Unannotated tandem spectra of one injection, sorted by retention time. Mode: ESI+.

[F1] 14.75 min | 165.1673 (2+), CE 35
156.722 100

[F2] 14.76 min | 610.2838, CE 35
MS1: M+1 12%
593.220 7
592.213 7
578.323 37
449.285 100
448.205 47
437.110 12
436.184 6
435.269 6
398.217 94
397.204 48
369.270 12
368.230 6
366.342 15
365.179 7
236.151 9
196.072 5
195.166 15

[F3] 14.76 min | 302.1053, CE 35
293.351 21
285.348 100
284.280 53
270.270 5
256.029 11
245.257 10
242.994 4
228.177 23
181.103 61
156.078 16
155.173 5

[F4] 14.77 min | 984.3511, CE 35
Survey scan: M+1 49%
966.271 62
965.614 6
948.176 16
822.164 34
804.192 18
786.240 7
660.494 5
659.884 4
642.265 4
624.248 7
501.135 6
500.529 5
484.200 11
466.353 9
448.140 6
339.138 43
322.243 100
321.173 13
304.212 23
286.255 13

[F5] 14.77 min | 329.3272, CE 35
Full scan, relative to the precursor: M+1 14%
312.385 18
311.360 22
255.285 100
203.233 12
184.205 29
129.173 46
112.149 21

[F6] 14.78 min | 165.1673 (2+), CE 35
156.687 100

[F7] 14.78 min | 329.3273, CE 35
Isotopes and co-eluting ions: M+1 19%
312.349 17
311.354 20
255.295 100
203.161 14
184.161 25
129.149 48

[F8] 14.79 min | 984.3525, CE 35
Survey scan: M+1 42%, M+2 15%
966.234 68
948.317 11
822.120 49
804.104 31
786.072 6
642.433 7
641.793 5
500.735 12
484.154 15
466.391 6
448.116 6
339.007 65
322.167 100
321.184 27
304.246 31
303.111 6
286.161 18

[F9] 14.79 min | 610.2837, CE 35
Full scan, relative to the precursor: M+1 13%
593.249 5
592.246 5
578.427 27
577.814 11
449.234 97
448.251 60
437.221 14
436.308 5
398.267 100
397.279 50
369.180 9
368.265 7
366.255 12
365.238 6
237.167 4
236.124 7
196.107 5
195.105 16

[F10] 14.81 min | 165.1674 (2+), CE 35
156.669 100

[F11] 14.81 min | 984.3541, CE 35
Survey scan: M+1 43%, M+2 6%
966.305 57
948.259 16
930.214 5
822.222 47
804.123 16
785.753 4
660.142 11
642.228 5
624.072 7
500.772 15
498.142 15
484.360 7
480.048 4
466.113 15
464.931 4
339.289 26
338.682 21
322.192 100
321.034 28
304.257 40
303.076 5
286.226 19

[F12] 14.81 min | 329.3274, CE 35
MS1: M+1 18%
312.349 17
311.335 25
255.203 100
203.220 13
184.181 26
183.227 12
129.136 48

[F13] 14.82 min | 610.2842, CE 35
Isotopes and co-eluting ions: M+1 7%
592.248 6
578.245 34
449.200 85
448.196 52
437.225 12
436.176 7
398.267 100
397.201 49
369.208 11
368.245 7
366.273 13
365.240 5
236.135 7
196.187 5
195.116 13

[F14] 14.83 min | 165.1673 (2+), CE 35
156.663 100

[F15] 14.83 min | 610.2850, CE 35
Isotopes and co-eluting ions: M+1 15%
592.246 4
578.210 35
449.178 87
448.147 36
437.260 13
436.180 4
435.278 4
398.303 100
397.225 45
369.217 9
368.275 5
366.221 11
365.278 6
237.219 5
236.191 6
196.072 5
195.121 15

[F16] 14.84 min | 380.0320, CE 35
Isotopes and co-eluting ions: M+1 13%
311.965 100

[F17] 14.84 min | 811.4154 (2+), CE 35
1222.541 10
1166.532 5
1165.515 20
1164.479 10
1066.508 8
1065.509 5
995.453 4
793.659 14
788.502 25
737.461 37
736.742 100
728.152 6
723.507 6
722.762 14
680.996 18
680.244 48
666.938 5
666.242 12

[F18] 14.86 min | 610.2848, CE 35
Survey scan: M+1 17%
578.291 32
449.174 100
448.178 37
437.257 13
436.268 7
398.217 94
397.170 39
369.323 6
368.441 5
366.250 15
365.279 7
237.079 5
236.248 7
196.153 6
195.114 14

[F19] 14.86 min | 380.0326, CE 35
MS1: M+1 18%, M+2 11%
311.931 100

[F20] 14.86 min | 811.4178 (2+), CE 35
1222.528 9
1166.486 7
1165.480 21
1164.414 6
1066.517 8
995.405 4
793.638 13
788.543 25
737.461 30
736.779 100
722.992 14
680.983 16
680.270 49
666.265 14

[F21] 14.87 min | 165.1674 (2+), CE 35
156.630 100

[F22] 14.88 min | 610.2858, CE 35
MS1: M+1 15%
593.340 5
592.199 6
578.387 35
449.214 91
448.240 47
437.285 14
436.185 5
398.322 100
397.227 41
369.306 10
368.283 5
366.285 12
365.243 5
236.125 6
196.091 6
195.097 12

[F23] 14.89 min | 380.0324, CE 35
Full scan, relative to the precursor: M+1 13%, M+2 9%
311.927 100

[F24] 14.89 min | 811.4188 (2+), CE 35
1222.607 9
1166.512 4
1165.552 19
1164.521 7
1066.528 8
801.924 4
793.709 8
788.438 24
737.935 4
737.042 100
736.428 25
728.009 7
723.099 16
680.957 12
680.229 45
666.202 13

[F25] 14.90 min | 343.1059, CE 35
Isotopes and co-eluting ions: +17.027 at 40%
334.026 42
331.889 11
328.226 6
327.122 8
326.098 11
325.231 31
320.030 8
316.020 7
307.149 21
304.238 11
302.138 18
299.271 4
297.123 10
285.318 10
280.297 5
275.061 34
274.118 13
269.126 5
268.082 100
254.008 4
253.257 5
240.056 33
237.934 11
231.207 5
219.152 8
193.138 4
192.149 8
189.102 7
180.961 29
179.107 8
176.208 5
165.184 5
162.089 5
155.052 34
116.080 7

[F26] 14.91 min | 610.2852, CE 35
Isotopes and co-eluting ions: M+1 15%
592.258 5
578.252 38
449.222 97
448.225 43
437.253 10
436.226 6
398.269 100
397.260 44
369.176 8
368.255 5
366.378 12
365.369 7
236.151 8
196.191 6
195.162 12

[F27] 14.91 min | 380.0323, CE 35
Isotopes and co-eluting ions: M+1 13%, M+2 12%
311.961 100

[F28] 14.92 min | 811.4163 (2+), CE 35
1222.547 12
1166.535 9
1165.496 20
1164.495 10
1066.486 8
1065.502 4
995.392 5
802.191 4
793.604 9
789.144 8
788.337 22
737.470 33
736.766 100
728.524 5
723.615 7
722.862 13
680.959 20
680.209 53
667.083 5
666.288 15
308.239 5

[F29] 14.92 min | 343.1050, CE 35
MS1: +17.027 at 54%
334.355 35
331.081 6
326.243 12
325.118 54
323.233 5
307.094 7
305.813 4
302.089 27
299.302 17
297.178 10
293.205 5
286.339 8
280.072 6
275.269 38
274.001 17
272.282 6
269.846 5
269.148 4
267.998 100
253.112 11
252.023 4
240.054 16
235.267 5
211.176 5
181.096 18
155.106 15
130.076 6

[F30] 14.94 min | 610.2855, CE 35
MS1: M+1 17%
593.322 6
592.226 4
578.269 33
577.661 5
449.258 97
448.266 45
437.233 11
436.156 6
398.236 100
397.222 45
369.263 10
368.243 7
366.355 16
365.387 6
237.249 5
236.102 9
196.163 7
195.085 15

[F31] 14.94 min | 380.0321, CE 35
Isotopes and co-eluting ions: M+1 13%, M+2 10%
311.965 100

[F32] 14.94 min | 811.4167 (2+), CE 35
1222.465 6
1166.516 4
1165.535 12
1164.516 6
1066.459 5
793.636 7
788.466 14
736.986 100
722.877 9
680.973 9
680.252 39
666.202 8

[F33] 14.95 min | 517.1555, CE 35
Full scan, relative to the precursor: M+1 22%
324.844 53
307.092 8
163.093 100

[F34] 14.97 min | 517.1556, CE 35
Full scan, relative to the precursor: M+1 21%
324.924 42
324.293 10
307.057 8
163.023 100

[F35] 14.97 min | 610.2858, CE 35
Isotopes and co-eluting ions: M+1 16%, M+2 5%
593.354 5
578.421 33
449.203 97
448.234 50
437.231 11
436.144 7
398.259 100
397.227 40
369.187 9
368.245 6
366.207 11
365.223 5
237.200 5
236.167 7
196.090 7
195.020 14

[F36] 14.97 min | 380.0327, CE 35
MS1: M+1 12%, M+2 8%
311.949 100

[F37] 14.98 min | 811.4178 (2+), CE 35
1222.525 9
1166.591 4
1165.535 21
1164.451 10
1066.500 6
1065.451 5
794.537 4
793.693 11
788.463 21
737.463 32
736.785 100
728.521 4
722.855 14
681.006 14
680.238 48
666.436 17

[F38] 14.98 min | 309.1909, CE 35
300.170 9
298.214 4
291.153 64
286.225 4
282.010 100
281.005 85
273.135 9
268.077 23
266.952 22
265.730 9
255.236 5
247.043 7
246.123 73
245.048 75
244.118 46
219.085 10
210.102 6
209.018 11
208.106 8
204.095 16
203.032 14
201.927 8
180.083 4
177.015 8
176.055 4
174.960 7
147.192 19

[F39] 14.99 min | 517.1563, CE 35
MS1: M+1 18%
324.982 42
324.380 7
307.054 7
163.053 100

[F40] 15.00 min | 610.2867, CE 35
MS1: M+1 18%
592.207 5
578.259 40
449.178 100
448.195 45
437.153 11
436.191 5
398.215 93
397.206 41
369.236 10
366.269 11
365.155 7
237.225 4
236.192 7
196.137 4
195.191 13

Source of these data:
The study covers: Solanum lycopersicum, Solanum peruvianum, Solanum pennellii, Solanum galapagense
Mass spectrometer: LTQ-FT (Thermo Fisher Scientific)
Sample: cultivar: LA1408; tissue: fruit; organism: Solanum galapagense
Dataset: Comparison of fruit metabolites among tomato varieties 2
